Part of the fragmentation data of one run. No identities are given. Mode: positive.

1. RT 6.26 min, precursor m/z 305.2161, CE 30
strong (>30%): 111.1174 69.0707
medium (5-30%): 199.1696 112.1207
weak (<5%): 200.1729 83.0865 71.0499 70.0741 55.0550

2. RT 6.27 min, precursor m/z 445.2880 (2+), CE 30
strong (>30%): 133.0862 89.0605
medium (5-30%): 434.2287 371.0795 359.0296 337.0286 336.8032 254.1355 177.1124 155.0996 149.1174 131.0709 124.0811 111.1172 102.0683 91.5927 80.0548 73.0291

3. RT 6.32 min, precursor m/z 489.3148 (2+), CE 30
strong (>30%): 133.0867 89.0605
medium (5-30%): 929.4562 742.2501 532.0324 374.1051 334.8065 241.8134 177.1122 146.0937 131.0708 111.8171 102.0684 96.3651 91.5933 85.0767 80.0557 73.0293

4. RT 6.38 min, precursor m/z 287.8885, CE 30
strong (>30%): 111.1174 69.0707
medium (5-30%): 112.1207
weak (<5%): 199.1696 83.0864 71.0500 70.0741 55.0551

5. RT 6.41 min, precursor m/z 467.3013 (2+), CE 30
strong (>30%): 133.0863 89.0605
medium (5-30%): 747.3513 503.5994 385.5527 213.1269 177.1124 149.1176 124.0815 91.5949 91.5892 87.0447 80.0552 73.0292
weak (<5%): 351.6511 131.0711 102.0683 73.0652

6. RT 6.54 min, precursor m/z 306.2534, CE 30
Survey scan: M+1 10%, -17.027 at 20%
strong (>30%): 112.1208 111.1175 69.0708
medium (5-30%): 200.1730 113.1240 70.0740
weak (<5%): 201.1753 199.1698 83.0861 71.0500 55.0550

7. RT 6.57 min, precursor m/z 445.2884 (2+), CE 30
strong (>30%): 177.1130 133.0862 89.0605
medium (5-30%): 485.2343 381.8006 363.7957 336.8024 334.5847 203.1280 134.8814 124.0809 102.0679 91.5905 91.0578 87.0447 80.0550 73.0290 71.0134

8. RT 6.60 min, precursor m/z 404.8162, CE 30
strong (>30%): 360.8278 336.8033 318.8629 252.0543 223.0650 220.2608 148.0416 97.9091

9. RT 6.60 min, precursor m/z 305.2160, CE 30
strong (>30%): 111.1174 69.0707
medium (5-30%): 199.1696 112.1207
weak (<5%): 200.1729 83.0864 71.0499 70.0740 55.0550

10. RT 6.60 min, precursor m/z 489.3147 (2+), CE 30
strong (>30%): 177.1129 133.0862 91.5944 89.0605
medium (5-30%): 960.4339 951.1370 792.4329 791.7881 603.2076 482.2490 212.8696 135.4583 121.4934 112.0228 102.0683 87.0448 80.0554 72.9962

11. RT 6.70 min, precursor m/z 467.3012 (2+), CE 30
strong (>30%): 177.1121 133.0863 89.0606
medium (5-30%): 589.0219 459.5428 255.7234 229.4865 199.1272 155.0993 124.0815 102.0684 91.5951 91.5892 90.9772 87.0446 85.7237 80.0553 73.0290

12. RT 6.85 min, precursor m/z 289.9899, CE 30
strong (>30%): 266.9756 224.9273 112.1204 111.1173 69.0708
medium (5-30%): 253.8808 248.9648 244.9372 226.9275 208.9331 159.9252 113.1240 70.0738

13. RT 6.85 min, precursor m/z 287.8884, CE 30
strong (>30%): 111.1174 69.0707
medium (5-30%): 112.1207
weak (<5%): 199.1696 83.0863 71.0498 70.0740 55.0550

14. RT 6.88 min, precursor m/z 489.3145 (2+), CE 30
strong (>30%): 177.1121 133.0864 89.0604
medium (5-30%): 601.2490 444.9138 260.0569 170.9633 113.0599 107.0706 104.5156 102.0683 91.5913 87.0446 81.0210 76.1895 73.0292

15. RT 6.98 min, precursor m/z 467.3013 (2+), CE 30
strong (>30%): 133.0862 89.0605
medium (5-30%): 766.8593 357.5739 233.4235 220.3434 210.0258 182.8011 177.1124 132.2412 124.0811 119.8417 105.8703 102.0686 91.5911 87.0449 80.0553 73.0292

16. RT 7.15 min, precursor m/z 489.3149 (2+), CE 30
strong (>30%): 133.0860 89.0606
medium (5-30%): 634.9374 458.3091 340.2282 325.9268 294.8003 177.1126 138.9371 124.8142 124.0808 107.0706 102.0679 91.5942 90.4483 87.0449 73.0290 71.0682

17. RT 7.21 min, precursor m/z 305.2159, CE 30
strong (>30%): 111.1174 69.0707
medium (5-30%): 199.1697 112.1207
weak (<5%): 200.1731 71.0500 70.0740 55.0550

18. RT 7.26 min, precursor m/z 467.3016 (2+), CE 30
strong (>30%): 177.1119 133.0863 89.0605
medium (5-30%): 635.2104 629.5685 336.8059 305.5029 221.1386 215.9774 199.1260 155.0996 124.0808 102.0679 91.5943 90.0639 87.0443 80.0555 73.0290

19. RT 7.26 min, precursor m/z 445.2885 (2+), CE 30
strong (>30%): 177.1120 133.0860 91.5939 89.0606
medium (5-30%): 770.4335 488.8644 463.8813 393.7864 359.0289 203.1275 199.1254 155.0998 146.0940 124.0809 102.0682 90.0638 87.0447 80.0557

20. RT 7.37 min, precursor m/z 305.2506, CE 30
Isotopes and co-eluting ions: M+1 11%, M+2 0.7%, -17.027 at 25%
strong (>30%): 111.1174 69.0707
medium (5-30%): 199.1696 112.1207
weak (<5%): 200.1729 113.1240 83.0863 71.0499 70.0741 55.0550

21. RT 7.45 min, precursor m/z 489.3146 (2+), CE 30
strong (>30%): 177.1125 133.0862 91.5946 89.0606
medium (5-30%): 842.8107 507.9676 433.3819 266.7160 198.2824 144.0039 134.0896 112.7086 110.4574 107.0709 91.5892 91.4111 87.0446 73.0291

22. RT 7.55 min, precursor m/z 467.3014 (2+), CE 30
strong (>30%): 177.1125 133.0863 89.0606
medium (5-30%): 932.1487 543.7904 383.8019 221.1394 155.0991 134.0896 102.0678 101.0205 98.8961 91.5914 87.0446 80.0552 73.0293
weak (<5%): 149.1178 97.5783

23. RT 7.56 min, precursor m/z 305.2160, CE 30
strong (>30%): 111.1174 69.0707
medium (5-30%): 199.1697 112.1207
weak (<5%): 200.1729 89.0604 83.0863 71.0499 70.0741 55.0550

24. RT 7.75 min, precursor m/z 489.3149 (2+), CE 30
strong (>30%): 133.0864 91.5944 89.0605
medium (5-30%): 927.4557 430.7953 363.5835 266.1039 257.4444 218.4732 177.1124 164.3215 155.1000 149.1172 104.1488 102.0686 87.0447 80.0554 69.3316

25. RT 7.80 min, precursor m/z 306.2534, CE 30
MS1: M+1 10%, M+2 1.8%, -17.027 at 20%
strong (>30%): 112.1208 111.1175 69.0708
medium (5-30%): 200.1731 113.1241 70.0741
weak (<5%): 201.1761 199.1700 89.0604 83.0864 71.0774 71.0500 55.0551

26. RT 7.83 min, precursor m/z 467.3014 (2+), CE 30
strong (>30%): 133.0862 89.0606
medium (5-30%): 756.1011 498.1373 476.8207 177.1124 155.1000 149.1177 131.8770 124.0809 102.0683 93.7580 91.5941 91.1117 87.0448 80.0555 73.0656 73.0291

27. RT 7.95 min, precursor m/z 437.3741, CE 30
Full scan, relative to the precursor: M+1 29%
strong (>30%): 403.3350 402.3374 386.3125 385.3096 384.3286 382.3080 240.9285 81.0707 65.0102

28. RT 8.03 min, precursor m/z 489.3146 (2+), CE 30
strong (>30%): 177.1121 133.0862 91.5940 89.0604
medium (5-30%): 618.8641 487.5706 474.0770 314.3170 314.0585 272.5139 237.4131 128.9059 107.0707 102.0681 91.5891 88.3515 87.0448 80.0553

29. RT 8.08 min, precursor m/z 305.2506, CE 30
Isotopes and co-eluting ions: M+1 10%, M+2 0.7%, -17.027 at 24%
strong (>30%): 111.1174 69.0707
medium (5-30%): 199.1696 112.1207
weak (<5%): 200.1727 83.0863 71.0499 70.0740 55.0550

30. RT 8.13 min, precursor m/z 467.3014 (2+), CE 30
strong (>30%): 177.1127 133.0863 89.0607
medium (5-30%): 643.6646 269.6395 240.9345 213.3995 184.0740 177.6163 149.1174 124.0815 102.0683 91.5961 91.5903 89.9667 87.0447 74.9775 73.0291

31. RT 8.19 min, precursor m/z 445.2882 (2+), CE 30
strong (>30%): 133.0863 89.0605
medium (5-30%): 412.4237 375.1946 336.8042 308.0450 199.1246 177.1127 164.1055 124.0812 123.0248 111.1182 102.0684 95.7322 91.5916 87.0448 73.0651 73.0290

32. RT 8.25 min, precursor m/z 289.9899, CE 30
strong (>30%): 266.9751 224.9275 112.1206 111.1173 69.0707
medium (5-30%): 253.8809 226.9278 225.9293 206.9169 171.1390 113.1236 108.1003 70.0740
weak (<5%): 93.9025 52.9699

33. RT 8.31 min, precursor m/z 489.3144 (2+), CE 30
strong (>30%): 133.0863 91.5907 89.0607
medium (5-30%): 267.9455 231.3130 199.1242 177.3048 177.1120 155.0991 134.9731 127.3164 102.0681 91.5969 90.1455 87.0443 68.7580

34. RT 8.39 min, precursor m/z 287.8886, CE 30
strong (>30%): 111.1174 69.0707
medium (5-30%): 112.1207
weak (<5%): 199.1694 89.0606 83.0865 71.0499 70.0740 55.0551

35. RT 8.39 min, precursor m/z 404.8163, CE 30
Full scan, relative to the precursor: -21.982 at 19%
strong (>30%): 369.4433 343.1731 336.8019 318.7928 292.1117 99.0371 90.9024

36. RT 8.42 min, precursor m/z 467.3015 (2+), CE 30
strong (>30%): 133.0863 89.0606
medium (5-30%): 907.4690 219.3523 195.5706 177.1124 165.5368 163.6525 155.1002 124.0808 102.0678 91.5937 87.0448 80.0551 73.0293 67.4818

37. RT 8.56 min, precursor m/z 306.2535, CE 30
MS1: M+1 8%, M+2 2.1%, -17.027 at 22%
strong (>30%): 112.1207 111.1174 69.0707
medium (5-30%): 200.1730 113.1239 70.0740
weak (<5%): 201.1759 199.1694 89.0603 83.0861 71.0773 71.0498 55.0550

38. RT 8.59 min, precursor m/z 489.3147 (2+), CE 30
strong (>30%): 177.1131 133.0862 89.0605
medium (5-30%): 782.9745 559.3862 437.3381 304.3863 267.3819 234.2650 199.1254 146.0944 143.4613 102.0683 96.8206 91.5926 87.0447 80.0551 73.0291

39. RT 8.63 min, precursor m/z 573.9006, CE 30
strong (>30%): 516.4741 483.6577 450.7491 379.4056 61.9980

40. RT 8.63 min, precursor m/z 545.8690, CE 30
strong (>30%): 467.0301 216.1800 146.9557 75.0343 67.0528 59.0822

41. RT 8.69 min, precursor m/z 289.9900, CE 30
strong (>30%): 266.9730 224.9275 112.1208 111.1175 69.0709
medium (5-30%): 253.8809 226.9281 225.9319 208.9328 206.9179 113.1241 101.9853 82.0521 80.9733 70.0740 66.0596

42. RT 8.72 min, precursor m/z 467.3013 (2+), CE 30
strong (>30%): 133.0862 89.0605
medium (5-30%): 504.7773 271.4753 251.1990 221.1385 177.1121 124.0812 118.6797 111.0727 103.6781 102.0678 91.5952 91.5905 87.0446 80.0551 74.0056 73.0289

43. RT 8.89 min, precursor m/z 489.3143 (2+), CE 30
strong (>30%): 133.0863 91.5937 89.0606
medium (5-30%): 763.7464 421.0408 417.9178 348.2938 278.5370 224.3803 210.8291 177.1125 167.4433 149.1179 87.0447 80.0551 73.0289

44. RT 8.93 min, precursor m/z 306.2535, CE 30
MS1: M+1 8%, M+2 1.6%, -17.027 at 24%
strong (>30%): 112.1207 111.1174 69.0707
medium (5-30%): 200.1729 113.1240 70.0740
weak (<5%): 201.1756 199.1699 89.0607 83.0862 71.0774 71.0500 57.0707 55.0550

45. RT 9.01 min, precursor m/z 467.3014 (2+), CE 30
strong (>30%): 133.0864 89.0606
medium (5-30%): 649.7249 433.9968 362.2508 177.1118 155.0993 148.7401 128.3864 125.6686 104.6438 102.0683 91.5945 87.0446 80.0553 74.7868 73.0291

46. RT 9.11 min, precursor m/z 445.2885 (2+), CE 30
strong (>30%): 133.0862 89.0605
medium (5-30%): 782.2754 380.5981 359.0287 336.8048 247.6522 221.1382 177.1127 155.0998 128.2267 124.0812 102.0680 91.5938 91.5889 90.2388 87.0446 80.0552

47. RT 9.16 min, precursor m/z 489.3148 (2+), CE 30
strong (>30%): 133.0865 89.0605
medium (5-30%): 651.3915 548.5736 356.9670 274.9254 249.6662 199.1081 193.1313 177.1126 115.8438 112.0869 102.0681 91.5905 90.9822 79.3887

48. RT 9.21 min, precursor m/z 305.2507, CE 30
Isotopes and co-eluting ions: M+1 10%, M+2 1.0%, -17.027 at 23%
strong (>30%): 111.1174
medium (5-30%): 199.1695 112.1207 69.0707
weak (<5%): 200.1729 83.0864 71.0499 70.0740 55.0550

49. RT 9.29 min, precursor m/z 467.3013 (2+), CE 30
strong (>30%): 133.0865 89.0605
medium (5-30%): 505.9433 473.7245 430.8171 339.2269 177.1126 155.0999 134.0886 124.0807 102.0683 91.5940 87.0445 80.0550 73.0292 65.5805
weak (<5%): 103.3049 85.9154

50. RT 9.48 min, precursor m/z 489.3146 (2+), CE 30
strong (>30%): 133.0861 91.5940 89.0605
medium (5-30%): 951.1216 641.9352 243.6557 221.1379 177.1128 167.7871 124.0814 114.7688 87.0445 82.7388 80.0552

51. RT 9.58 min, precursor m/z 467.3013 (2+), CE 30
strong (>30%): 177.1121 133.0863 91.5924 89.0605
medium (5-30%): 599.6303 283.1751 248.2471 221.1395 199.1263 175.0968 155.0988 134.0900 124.0808 102.0680 87.0450 80.0553 79.7264 73.0291

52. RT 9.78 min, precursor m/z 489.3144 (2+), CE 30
strong (>30%): 177.1123 133.0864 91.5942 89.0606
medium (5-30%): 788.6822 748.9021 671.2063 297.0858 276.4843 260.6347 212.5078 155.1012 142.0931 140.4188 102.0681 87.0445 83.7630 82.6587

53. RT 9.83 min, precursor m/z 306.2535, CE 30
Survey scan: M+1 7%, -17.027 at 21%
strong (>30%): 112.1207 111.1174 69.0707
medium (5-30%): 200.1730 113.1241 70.0740
weak (<5%): 201.1759 199.1696 89.0604 71.0498 57.0709 55.0550

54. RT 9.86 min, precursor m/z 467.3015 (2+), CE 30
strong (>30%): 177.1128 133.0864 89.0605
medium (5-30%): 473.2734 457.8929 194.7690 168.9160 155.0992 149.1178 134.0908 127.3280 124.0817 115.6322 102.0680 91.5917 87.0447 84.5363 80.0551

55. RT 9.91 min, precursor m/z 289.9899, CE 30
strong (>30%): 266.9744 224.9276 112.1205 111.1174 69.0708
medium (5-30%): 253.8795 226.9275 208.9319 113.1238 71.0503 70.0740

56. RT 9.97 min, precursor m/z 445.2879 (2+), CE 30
strong (>30%): 133.0863 89.0606
medium (5-30%): 650.1047 359.0282 336.8036 203.1284 187.2935 177.1127 149.1170 137.4603 134.9771 102.0681 101.1991 91.5939 91.5888 91.3230 87.0445 80.0555

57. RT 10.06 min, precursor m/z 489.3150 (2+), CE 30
strong (>30%): 133.0864 89.0605
medium (5-30%): 654.4258 468.8824 420.3285 340.9200 274.2852 243.1491 177.1126 125.6368 124.0815 102.0678 93.6803 91.5950 87.0449 80.0555 73.0291

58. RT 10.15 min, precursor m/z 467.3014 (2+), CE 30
strong (>30%): 133.0861 89.0605
medium (5-30%): 396.6272 384.2469 366.7124 205.0339 177.1131 155.0991 149.1179 134.0901 124.0815 91.5948 91.5893 87.0449 80.0551 77.8128 73.0655 73.0291

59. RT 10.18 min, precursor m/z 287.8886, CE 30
strong (>30%): 111.1174 69.0707
medium (5-30%): 112.1206
weak (<5%): 199.1699 89.0604 83.0863 71.0499 70.0741 55.0551

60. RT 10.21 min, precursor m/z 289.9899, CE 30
strong (>30%): 224.9278 112.1208 111.1175 69.0709
medium (5-30%): 266.9748 254.8897 253.8810 226.9281 208.9331 113.1241 105.9045 77.0746 70.0738

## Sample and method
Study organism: Reticulitermes speratus
Mass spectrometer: Q Exactive
Sample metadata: organism: Reticulitermes speratus; tissue: King food; isolate: KF_MT548
